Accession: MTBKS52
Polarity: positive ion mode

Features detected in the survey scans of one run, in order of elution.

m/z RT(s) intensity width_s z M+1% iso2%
136.465 1084 1.7e1 6 - - -
529.716 1084 1.6e1 4 - - -
141.001 1084 1.5e1 4 - - -
341.844 1084 6.6e0 4 - - -
143.969 1084 5.3e1 9 - - -
306.884 1084 3.0e1 3 - - -
509.731 1084 1.9e1 3 - - -
576.665 1084 1.3e1 4 - - -
174.466 1084 1.1e1 5 - - -
124.959 1084 9.1e0 6 - - -
115.970 1085 5.1e1 8 - - -
545.697 1086 1.3e1 5 - - -
308.861 1086 1.1e1 7 - - -
234.949 1087 8.2e1 6 - - -
131.934 1087 2.4e1 6 - - -
408.784 1087 3.2e1 5 - - -
385.831 1088 3.4e1 3 - - -
111.970 1089 5.4e1 5 - - -
133.973 1089 1.0e1 9 - - -
134.475 1090 1.6e1 3 - - -
149.952 1090 2.1e1 4 - - -
100.511 1090 1.3e1 4 - - -
176.985 1090 1.0e1 9 - - -
157.998 1090 8.2e0 5 - - -
105.964 1091 8.1e0 5 - - -
153.951 1091 2.4e1 4 - - -
159.973 1092 6.8e1 11 - - -
142.965 1092 5.2e1 23 - - -
262.886 1092 6.5e0 4 - - -
149.958 1093 2.4e1 4 - - -
171.991 1093 2.1e1 3 - - -
169.983 1093 1.9e1 5 - - -
300.898 1093 1.0e1 4 - - -
112.019 1094 1.3e1 3 - - -
125.979 1094 1.1e1 3 - - -
185.922 1094 7.1e0 5 - - -
108.962 1094 6.1e0 2 - - -
103.955 1095 1.2e1 8 - - -
128.955 1095 8.4e1 12 - - -
131.935 1095 2.0e1 8 - - -
